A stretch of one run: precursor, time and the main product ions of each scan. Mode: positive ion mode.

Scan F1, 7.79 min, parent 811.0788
184.0741 (38), 616.1949 (3), 617.1859 (15), 626.5622 (3), 626.5953 (8), 627.5868 (74), 628.5812 (3), 750.5906 (13), 751.5756 (100), 752.5861 (14), 787.6927 (3), 808.5980 (2), 811.0869 (2)

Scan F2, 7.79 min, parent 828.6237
184.0725 (84), 185.0801 (9), 264.2712 (10), 630.6126 (45), 645.4862 (13), 648.6288 (49), 666.6367 (84), 768.5136 (23), 769.4752 (25), 769.5734 (12), 770.5980 (58), 785.5374 (9), 810.6715 (100), 826.0447 (8)

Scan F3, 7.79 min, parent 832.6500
184.0738 (14), 386.2760 (2), 612.6128 (4), 630.6143 (4), 649.5118 (1), 652.6210 (2), 670.6337 (5), 691.5732 (1), 691.6053 (2), 773.5137 (1), 774.6381 (95), 792.5549 (1), 803.1282 (5), 832.6605 (100)

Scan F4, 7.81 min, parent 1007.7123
184.0743 (13), 813.6866 (100), 1007.7152 (21)

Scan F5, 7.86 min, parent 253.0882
59.0634 (40), 88.9387 (2), 114.9515 (3), 116.9685 (72), 134.9801 (6), 152.9895 (3), 193.0081 (1), 195.0371 (100), 253.0908 (10)

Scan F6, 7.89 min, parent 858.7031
184.0740 (11), 800.6508 (100)

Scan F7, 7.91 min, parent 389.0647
116.9684 (28), 134.9792 (4), 152.9893 (2), 195.0367 (100), 329.0093 (2), 371.0554 (20), 389.0658 (7)

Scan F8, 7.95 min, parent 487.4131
151.0756 (9), 165.0929 (38), 177.0910 (9), 191.1070 (9), 203.1074 (37), 205.1257 (12), 245.1562 (9), 263.1637 (21), 324.9024 (11), 427.0083 (44), 427.3567 (84), 429.3810 (15), 445.3686 (31), 487.4143 (100)

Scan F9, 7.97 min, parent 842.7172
59.0625 (4), 184.0729 (55), 264.2677 (3), 604.6000 (9), 652.6044 (7), 680.6532 (4), 766.6567 (24), 776.5850 (7), 784.5796 (100), 784.6905 (3), 790.6204 (3), 824.7080 (3), 835.6634 (18)

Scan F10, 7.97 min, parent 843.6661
59.0629 (1), 184.0741 (13), 185.0760 (1), 605.6056 (1), 767.6531 (4), 785.5871 (17), 785.6547 (5), 813.6616 (1), 813.7043 (1), 835.6664 (3), 836.6702 (3), 837.6422 (1), 837.6780 (1), 843.6719 (100)

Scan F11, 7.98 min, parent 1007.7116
184.0731 (13), 813.6819 (100), 1007.7056 (25)

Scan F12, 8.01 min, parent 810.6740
184.0738 (38), 262.2556 (3), 264.2693 (21), 282.2791 (2), 600.6097 (2), 612.6093 (13), 614.6214 (2), 616.1827 (4), 616.5686 (3), 627.5863 (6), 630.6166 (49), 648.6277 (6), 751.5773 (16), 792.6711 (100)

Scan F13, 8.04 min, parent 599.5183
59.0632 (26), 231.1004 (5), 313.2800 (5), 314.2838 (1), 354.3088 (2), 564.5021 (10), 599.5142 (100)

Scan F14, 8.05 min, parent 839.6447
184.0733 (100), 656.5837 (9), 780.5684 (85), 836.9820 (5)

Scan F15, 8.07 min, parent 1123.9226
797.1203 (3), 823.6752 (5), 824.6572 (5), 825.6620 (5), 826.1317 (8), 826.1703 (3), 826.6567 (100), 826.8422 (3), 827.1663 (22), 828.6653 (4), 876.7009 (3), 929.7079 (4), 981.6259 (3), 1123.9143 (25)

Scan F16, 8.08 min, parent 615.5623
313.2771 (6), 314.2770 (14), 315.2812 (17), 316.2854 (9), 339.2889 (6), 340.2942 (16), 341.2972 (18), 342.3004 (11), 578.5212 (6), 579.5220 (4), 579.5488 (2), 580.5298 (100), 598.5391 (5), 615.5652 (31)

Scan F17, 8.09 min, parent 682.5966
88.0774 (20), 339.2843 (5), 369.3552 (4), 446.3773 (6), 488.4233 (9), 496.2741 (4), 497.2623 (4), 608.4139 (6), 609.3971 (14), 664.6165 (7), 664.6401 (7), 665.4624 (45), 665.5009 (6), 682.6002 (100)

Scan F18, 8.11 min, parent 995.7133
184.0733 (13), 783.6688 (1), 799.1091 (1), 801.6849 (100), 995.7160 (21)

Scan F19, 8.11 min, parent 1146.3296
281.0529 (2), 341.0233 (4), 355.0733 (12), 371.0994 (12), 429.0913 (12), 445.1221 (8), 503.1083 (3), 577.1129 (3), 651.1476 (1), 741.1757 (1), 835.6699 (2), 1111.2618 (2), 1111.2988 (7), 1146.3236 (100)

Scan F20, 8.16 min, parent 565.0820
116.9691 (3), 195.0354 (24), 268.9528 (3), 295.0049 (1), 310.9981 (5), 329.0088 (11), 353.0444 (3), 369.8808 (1), 371.0547 (100), 565.0811 (7)

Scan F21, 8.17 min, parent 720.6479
83.0882 (3), 100.1136 (33), 184.0742 (12), 262.2496 (8), 263.2581 (4), 321.2075 (12), 369.3518 (12), 370.3558 (3), 579.5334 (78), 603.5815 (16), 603.6094 (7), 621.5998 (5), 660.5125 (5), 720.6465 (100)

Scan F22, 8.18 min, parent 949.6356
199.0771 (2), 219.1748 (23), 255.1397 (8), 311.2017 (7), 755.6003 (2), 755.6424 (2), 764.4189 (4), 820.4968 (9), 876.5533 (19), 876.5991 (2), 889.5974 (3), 889.6395 (2), 932.6179 (13), 949.6401 (100)

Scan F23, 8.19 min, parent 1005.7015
219.1752 (16), 255.1384 (14), 282.2780 (4), 283.2826 (4), 311.2022 (21), 367.2656 (5), 811.5894 (4), 811.6270 (8), 820.4953 (9), 876.5485 (23), 932.6108 (33), 988.6812 (5), 988.7576 (13), 1005.7004 (100)

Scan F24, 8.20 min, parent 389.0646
116.9686 (29), 134.9789 (5), 152.9892 (2), 195.0367 (100), 329.0100 (2), 371.0555 (20), 389.0660 (7)

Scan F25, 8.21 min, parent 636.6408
59.0628 (13), 123.1160 (4), 264.2715 (18), 339.2904 (14), 369.3531 (4), 430.3685 (3), 430.3902 (10), 600.6211 (6), 601.5255 (19), 601.5743 (3), 618.5971 (9), 618.6170 (28), 619.5272 (7), 636.6382 (100)

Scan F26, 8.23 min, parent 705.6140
59.0624 (100), 60.0632 (9), 184.0723 (35), 185.0782 (9), 195.0403 (8), 264.2668 (5), 369.3594 (8), 370.3626 (5), 371.3577 (4), 428.3613 (8), 445.3714 (4), 487.4017 (6), 488.3852 (4), 629.6143 (21)

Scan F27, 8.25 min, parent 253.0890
59.0633 (42), 88.9385 (3), 114.9534 (3), 116.9688 (71), 134.9796 (7), 152.9895 (3), 195.0368 (100), 253.0893 (12)

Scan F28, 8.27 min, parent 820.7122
184.0738 (56), 185.0789 (20), 186.0769 (19), 187.0830 (5), 654.6219 (4), 761.5854 (8), 762.5957 (100), 778.6043 (8), 779.6229 (4), 801.6951 (6), 802.6866 (11), 803.6880 (16), 815.7045 (4), 816.7221 (6)

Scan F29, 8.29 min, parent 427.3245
67.0555 (1), 118.9189 (1), 136.9283 (1), 162.9482 (14), 180.9541 (1), 184.0747 (3), 222.0205 (2), 240.0324 (1), 264.2719 (12), 295.2039 (1), 376.3966 (2), 406.3365 (2), 418.3242 (26), 427.3287 (100)

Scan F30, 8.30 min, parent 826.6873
184.0739 (33), 654.6160 (18), 778.6070 (31), 779.6110 (4), 797.6835 (2), 815.7005 (100), 816.7036 (12)

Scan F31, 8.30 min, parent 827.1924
184.0740 (44), 185.0766 (2), 654.6149 (19), 655.6236 (13), 778.6055 (38), 779.6113 (29), 780.6161 (2), 797.6834 (1), 798.6852 (1), 815.7002 (100), 816.7053 (96), 817.7000 (3), 817.7430 (1), 827.1880 (19)

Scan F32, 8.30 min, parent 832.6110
184.0715 (6), 385.2729 (18), 448.3535 (10), 649.5159 (5), 655.6412 (2), 691.6054 (6), 773.5466 (2), 774.5810 (1), 774.6088 (3), 774.6401 (2), 774.6656 (2), 778.5963 (3), 826.7032 (2), 832.6121 (100)

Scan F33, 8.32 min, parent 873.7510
184.0741 (18), 797.6884 (1), 813.0837 (1), 815.6981 (100), 873.7545 (13)

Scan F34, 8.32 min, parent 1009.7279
184.0738 (13), 815.6992 (100), 1009.7313 (20)

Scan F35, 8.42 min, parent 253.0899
59.0634 (46), 88.9382 (3), 114.9521 (3), 116.9688 (74), 134.9786 (7), 152.9895 (3), 195.0363 (100), 253.0892 (13)

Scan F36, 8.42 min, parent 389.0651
116.9686 (28), 134.9784 (4), 152.9898 (2), 195.0366 (100), 329.0084 (1), 371.0550 (21), 389.0658 (7)

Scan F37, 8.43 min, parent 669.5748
59.0627 (20), 195.0334 (1), 578.6509 (9), 669.5654 (100)

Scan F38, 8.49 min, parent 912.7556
184.0742 (8), 718.5701 (1), 793.6129 (1), 852.6974 (14), 853.6921 (2), 854.6974 (100)

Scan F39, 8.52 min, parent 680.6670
59.0628 (19), 264.2669 (2), 369.3534 (1), 439.2016 (1), 495.2613 (3), 551.3244 (4), 581.6030 (1), 604.5986 (5), 607.3911 (4), 621.0182 (1), 621.0598 (1), 622.6156 (1), 663.4500 (16), 680.6636 (100)

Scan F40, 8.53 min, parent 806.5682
184.0726 (11), 369.3493 (1), 430.3365 (3), 448.3366 (1), 533.4243 (2), 623.5018 (3), 670.6196 (1), 746.5960 (15), 747.4692 (1), 747.5015 (1), 747.5869 (1), 771.6708 (1), 789.6472 (1), 806.5609 (100)

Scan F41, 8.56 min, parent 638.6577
59.0624 (23), 311.2946 (5), 313.2610 (5), 335.1786 (11), 339.2897 (51), 341.2896 (5), 369.3494 (3), 509.1826 (14), 603.4907 (4), 603.5412 (57), 620.6025 (6), 621.3098 (32), 621.5377 (6), 638.6624 (100)

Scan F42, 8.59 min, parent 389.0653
116.9684 (29), 134.9776 (4), 152.9896 (2), 195.0365 (100), 329.0094 (2), 371.0548 (19), 389.0626 (6)

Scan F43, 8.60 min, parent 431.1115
116.9685 (19), 134.9787 (4), 152.9888 (1), 167.0623 (1), 195.0352 (77), 237.0822 (100), 431.1110 (9)

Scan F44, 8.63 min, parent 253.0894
59.0636 (39), 88.9381 (3), 114.9532 (3), 116.9686 (70), 134.9790 (6), 152.9897 (3), 195.0370 (100), 253.0909 (10)

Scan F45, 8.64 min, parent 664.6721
59.0626 (12), 278.2800 (3), 279.2880 (7), 280.2885 (3), 369.3479 (3), 370.3630 (3), 495.2610 (2), 606.6103 (3), 608.3920 (2), 616.6312 (2), 629.5326 (6), 646.6430 (22), 647.5435 (2), 664.6654 (100)

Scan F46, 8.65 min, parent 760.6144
184.0733 (100), 185.0757 (4), 281.0512 (10), 282.0520 (3), 283.0504 (4), 313.2759 (5), 341.0195 (5), 343.0164 (5), 357.0726 (3), 417.0345 (3), 430.3437 (5), 431.0860 (3), 504.1085 (3), 505.1031 (6)

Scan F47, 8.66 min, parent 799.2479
59.0623 (7), 184.0727 (2), 217.0179 (61), 393.0373 (3), 411.0469 (100), 587.0571 (8), 605.0743 (34), 781.0845 (3), 799.2435 (66)

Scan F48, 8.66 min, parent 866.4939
165.0913 (26), 179.1063 (1), 180.0823 (17), 184.0741 (2), 205.1230 (1), 429.3723 (8), 438.1291 (16), 672.6244 (3), 863.7213 (1), 866.4938 (100)

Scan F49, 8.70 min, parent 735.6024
59.0616 (4), 184.0711 (8), 264.2692 (23), 282.2807 (4), 418.3499 (4), 600.5984 (5), 617.2001 (11), 618.6196 (88), 630.6188 (5), 636.6208 (22), 636.6527 (11), 648.6219 (7), 718.5563 (4), 735.5931 (100)

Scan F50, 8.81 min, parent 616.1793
161.1380 (1), 269.2496 (1), 369.3509 (10), 498.1561 (1), 557.1652 (15), 614.2040 (1), 616.1771 (100)

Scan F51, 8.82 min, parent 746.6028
184.0753 (18), 369.3499 (43), 370.3610 (4), 371.3544 (3), 446.3549 (5), 447.3708 (4), 605.4924 (4), 605.5323 (7), 686.5396 (5), 686.5750 (10), 693.5480 (6), 711.6328 (35), 744.1776 (3), 746.5931 (100)

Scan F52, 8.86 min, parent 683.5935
369.3469 (3), 370.3448 (5), 410.3475 (4), 427.3452 (5), 427.3758 (4), 437.3656 (4), 445.3668 (8), 522.4568 (4), 550.5005 (5), 623.2939 (6), 665.6635 (11), 665.6997 (5), 666.6388 (5), 683.5953 (100)

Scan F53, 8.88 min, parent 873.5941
59.0638 (2), 116.9683 (5), 184.0739 (19), 185.0761 (5), 195.0358 (76), 253.0911 (4), 576.4938 (4), 600.4832 (3), 711.7090 (4), 758.5853 (4), 815.7140 (4), 865.7032 (2), 870.9120 (3), 873.5968 (100)

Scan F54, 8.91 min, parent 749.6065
252.2685 (2), 264.2673 (24), 282.2805 (4), 292.2993 (1), 432.3492 (1), 433.3541 (3), 602.6261 (3), 614.6230 (9), 632.6357 (100), 650.6488 (32)

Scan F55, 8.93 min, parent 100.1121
53.0059 (1), 53.0416 (3), 55.0570 (100), 83.0870 (84), 100.1143 (53)

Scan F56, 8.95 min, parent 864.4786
165.0900 (3), 196.0781 (6), 428.3751 (2), 436.1145 (20), 591.4849 (2), 606.4337 (12), 672.6234 (4), 804.5098 (3), 804.5350 (2), 805.6372 (2), 806.5378 (2), 806.5817 (2), 829.7134 (2), 864.4777 (100)

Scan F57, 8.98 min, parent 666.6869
59.0630 (14), 268.2993 (1), 369.3542 (11), 551.4855 (1), 551.5103 (1), 608.6239 (2), 631.5372 (2), 631.5699 (1), 648.6221 (2), 648.6610 (1), 649.3779 (1), 664.5721 (1), 664.6343 (1), 666.6822 (100)

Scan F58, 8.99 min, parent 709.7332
59.0634 (100), 60.0661 (7), 264.2677 (7), 265.2711 (5), 341.2093 (4), 576.5079 (5), 615.6207 (4), 632.6343 (4), 633.6360 (32), 651.6559 (8), 707.4337 (6)

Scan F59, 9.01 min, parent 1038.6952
195.0368 (57), 282.2870 (5), 310.3120 (5), 371.0527 (72), 389.0661 (100), 429.3733 (19), 614.5463 (5), 844.6756 (14), 844.7064 (7), 934.6041 (4), 978.7313 (4), 1021.8246 (4), 1021.8499 (5), 1038.6912 (11)

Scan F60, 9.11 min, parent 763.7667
59.0630 (2), 184.0730 (5), 264.2691 (5), 266.2826 (2), 278.2850 (14), 292.3056 (2), 296.2986 (2), 628.6367 (8), 646.6434 (100), 658.6604 (2), 664.4857 (1), 664.6573 (24), 728.6143 (1), 763.7655 (15)

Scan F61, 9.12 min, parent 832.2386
147.0648 (1), 184.0734 (2), 221.0835 (3), 281.0488 (5), 341.0196 (3), 355.0687 (16), 415.0316 (2), 429.0875 (4), 503.1056 (3), 577.1235 (1), 638.1566 (5), 656.1726 (1), 773.5108 (2), 832.2289 (100)

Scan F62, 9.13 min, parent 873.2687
59.0615 (5), 184.0727 (6), 195.0357 (20), 195.0578 (2), 575.4851 (2), 576.5024 (1), 599.4646 (1), 813.4449 (2), 814.5794 (2), 815.6600 (2), 815.6945 (6), 855.7250 (1), 856.7459 (2), 873.2662 (100)

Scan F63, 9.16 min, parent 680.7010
59.0628 (9), 367.3382 (8), 369.3525 (53), 439.2031 (7), 495.2633 (20), 551.3272 (24), 607.3875 (31), 620.5148 (17), 638.5215 (5), 645.5642 (16), 662.6603 (5), 663.4537 (100), 663.5574 (4), 680.7015 (75)

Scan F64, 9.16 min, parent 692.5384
165.0917 (11), 191.0853 (1), 233.1331 (5), 264.1751 (34), 429.3792 (1), 690.2872 (1), 690.3210 (1), 692.5392 (100)

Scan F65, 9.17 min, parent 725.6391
59.0631 (13), 147.1232 (2), 195.0362 (4), 398.3908 (2), 425.3325 (2), 531.2960 (2), 542.4838 (9), 646.6569 (3), 649.6630 (4), 666.4747 (5), 666.5004 (4), 690.6652 (2), 692.5284 (3), 725.6306 (100)

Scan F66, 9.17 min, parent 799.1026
184.0711 (1), 217.0184 (62), 393.0383 (4), 411.0462 (100), 500.4876 (1), 587.0595 (6), 605.0721 (25), 780.7150 (3), 780.7648 (3), 781.0849 (1), 799.1042 (18)

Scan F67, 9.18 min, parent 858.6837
116.9667 (9), 184.0733 (34), 195.0358 (100), 237.0876 (6), 646.6511 (6), 759.5941 (4), 763.5089 (14), 775.5522 (6), 793.5349 (5), 793.5656 (3), 798.4855 (4), 841.5433 (3), 841.6823 (4), 841.7242 (3)

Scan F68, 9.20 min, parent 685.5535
317.2110 (15), 369.3507 (51), 384.3172 (15), 411.3447 (42), 412.3524 (73), 439.3823 (16), 440.3846 (26), 467.4037 (20), 468.4149 (41), 496.4446 (12), 524.4730 (23), 551.5090 (14), 552.5068 (56), 685.5521 (100)

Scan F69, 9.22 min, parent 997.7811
59.0629 (2), 165.0928 (1), 429.3737 (36), 430.3799 (5), 431.3545 (1), 445.3684 (13), 488.4385 (2), 503.4215 (1), 803.6558 (2), 937.5724 (2), 979.7068 (2), 979.7623 (1), 994.5321 (1), 997.7870 (100)

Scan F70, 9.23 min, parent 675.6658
360.3531 (60), 640.6281 (100), 658.6362 (3), 675.6634 (18)

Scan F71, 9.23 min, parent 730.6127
135.1162 (3), 147.1168 (4), 149.1348 (3), 161.1351 (3), 175.1485 (2), 201.1665 (2), 233.2288 (4), 327.2415 (3), 367.3393 (8), 369.3515 (100), 695.5910 (21), 712.5952 (4), 713.4785 (3), 730.6138 (35)

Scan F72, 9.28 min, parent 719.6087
59.0631 (18), 60.0719 (1), 62.0637 (2), 184.0773 (3), 360.3548 (3), 640.6288 (19), 640.6583 (4), 641.6197 (10), 641.6434 (6), 642.6382 (4), 675.6595 (4), 684.6286 (3), 684.6511 (2), 719.6021 (100)

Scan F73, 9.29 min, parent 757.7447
55.0574 (1), 83.0875 (3), 100.1131 (43), 184.0722 (1), 337.2415 (9), 338.2454 (7), 355.2541 (1), 356.2505 (1), 398.2944 (2), 417.3149 (1), 696.5909 (2), 697.5876 (26), 715.6016 (1), 757.7416 (100)

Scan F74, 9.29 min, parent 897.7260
195.0367 (19), 237.0852 (2), 238.9973 (2), 598.4564 (3), 615.5002 (4), 702.5778 (2), 703.5603 (12), 703.5952 (4), 837.5464 (2), 837.6047 (6), 862.6873 (3), 880.7000 (4), 880.7594 (4), 897.7314 (100)

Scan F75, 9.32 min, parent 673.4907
195.0402 (2), 281.2857 (2), 358.3422 (19), 369.3425 (4), 370.3510 (3), 371.3617 (3), 371.3872 (1), 617.4561 (2), 638.6146 (100), 638.9195 (2), 639.6368 (3), 640.6173 (2), 640.6330 (2), 656.6188 (5)

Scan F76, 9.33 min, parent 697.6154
135.1185 (3), 147.1179 (3), 161.1327 (4), 175.1506 (3), 233.2257 (2), 243.2119 (3), 293.2121 (6), 294.2173 (3), 311.2228 (10), 312.2267 (7), 369.3529 (66), 370.3569 (100), 582.5392 (2), 680.5696 (8)

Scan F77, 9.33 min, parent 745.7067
59.0632 (1), 88.0774 (32), 184.0777 (1), 184.0902 (1), 630.5371 (2), 710.6157 (1), 728.6404 (2), 743.3331 (1), 745.7068 (100)

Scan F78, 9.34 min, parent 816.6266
184.0731 (12), 185.0769 (2), 337.2439 (9), 355.2518 (2), 397.2937 (1), 696.5852 (29), 714.6008 (2), 754.5345 (2), 756.6088 (100), 757.6094 (6), 758.5776 (3), 798.5615 (1)

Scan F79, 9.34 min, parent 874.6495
184.0744 (2), 195.0367 (11), 196.0388 (1), 217.0187 (48), 446.3741 (1), 575.4963 (4), 577.5176 (2), 601.4976 (1), 601.5269 (2), 680.6205 (93), 857.7409 (4), 874.6490 (100)

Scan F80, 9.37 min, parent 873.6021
59.0633 (4), 116.9685 (5), 195.0364 (77), 196.0384 (2), 217.0190 (9), 237.0840 (7), 600.5091 (3), 679.6142 (18), 681.6296 (3), 756.7222 (5), 774.7311 (2), 813.5157 (2), 856.7504 (7), 873.6017 (100)

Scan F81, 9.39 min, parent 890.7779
573.4888 (11), 576.5062 (4), 577.5171 (19), 591.4913 (7), 592.4995 (5), 593.5064 (5), 599.5013 (14), 601.5164 (4), 616.5013 (4), 617.5066 (7), 837.7342 (5), 855.7413 (64), 873.7453 (10), 890.7713 (100)

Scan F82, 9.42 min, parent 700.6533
59.0629 (2), 120.9655 (1), 272.2589 (3), 369.3521 (9), 370.3602 (2), 383.3226 (1), 537.4867 (2), 580.5377 (19), 580.5976 (2), 602.5142 (22), 665.4893 (3), 665.6226 (2), 683.5485 (1), 700.6511 (100)

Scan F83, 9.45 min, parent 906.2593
147.0650 (1), 184.0748 (1), 221.0871 (3), 266.9946 (1), 281.0539 (3), 341.0147 (3), 341.0365 (1), 355.0703 (11), 400.9852 (1), 429.0870 (16), 503.1203 (2), 889.2169 (1), 889.7167 (2), 906.2562 (100)

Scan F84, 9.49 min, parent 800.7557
184.0732 (5), 217.0180 (4), 236.2394 (3), 262.2559 (3), 264.2670 (21), 411.0491 (4), 502.5005 (20), 503.4109 (6), 505.4258 (4), 520.5051 (3), 599.5022 (10), 782.7337 (100), 783.6390 (3), 800.7438 (35)

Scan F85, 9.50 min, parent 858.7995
116.9683 (3), 184.0733 (8), 195.0362 (52), 196.0393 (7), 547.4720 (100), 549.4836 (44), 571.4744 (3), 573.4844 (6), 575.5026 (15), 587.4663 (4), 599.5060 (7), 601.5186 (4), 823.6870 (5), 841.6940 (47)

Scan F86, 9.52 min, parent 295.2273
59.0628 (1), 88.9372 (1), 114.9532 (3), 116.9684 (55), 117.9697 (2), 134.9783 (6), 152.9889 (2), 177.0292 (1), 179.1466 (3), 195.0367 (95), 196.0394 (5), 237.0840 (100), 277.2181 (7)

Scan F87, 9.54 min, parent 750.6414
88.0758 (5), 369.3521 (6), 477.3993 (9), 479.4096 (8), 491.4096 (3), 493.4260 (3), 505.4278 (2), 507.4488 (6), 507.4622 (1), 535.4648 (3), 549.4911 (24), 577.5448 (2), 748.2858 (2), 750.6515 (100)

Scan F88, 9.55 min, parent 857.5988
59.0625 (4), 116.9675 (5), 184.0732 (4), 195.0361 (69), 663.5504 (6), 758.5549 (3), 762.5092 (10), 774.5354 (5), 792.5449 (4), 792.5685 (4), 795.4500 (4), 822.5811 (4), 854.9995 (5), 857.5986 (100)

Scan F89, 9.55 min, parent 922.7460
428.3640 (26), 429.3689 (1), 444.3846 (5), 445.3815 (24), 460.3763 (3), 462.3936 (17), 573.4673 (1), 837.6606 (1), 837.7061 (2), 887.7354 (2), 890.7545 (46), 905.7080 (1), 905.7758 (2), 922.7411 (100)

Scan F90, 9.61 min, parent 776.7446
264.2706 (17), 477.3907 (6), 479.4124 (16), 502.4984 (17), 503.4093 (20), 505.4267 (9), 519.4431 (4), 521.4553 (4), 522.5262 (6), 533.4575 (4), 561.4854 (3), 575.4993 (100), 716.4551 (3), 758.7363 (77)

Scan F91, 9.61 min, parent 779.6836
59.0625 (4), 221.0507 (8), 222.0484 (3), 473.3353 (3), 474.3304 (12), 492.3315 (4), 714.5530 (2), 726.6095 (6), 732.5793 (4), 743.4636 (2), 744.6227 (47), 761.7474 (6), 762.6254 (7), 779.6745 (100)

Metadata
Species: Homo sapiens
Time: about 3 weeks, before tenth ECT
Method: QTOF positive mode
Material: blood plasma
Treatment: electroconvulsive therapy
Clinical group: treatment-resistant depression
Project: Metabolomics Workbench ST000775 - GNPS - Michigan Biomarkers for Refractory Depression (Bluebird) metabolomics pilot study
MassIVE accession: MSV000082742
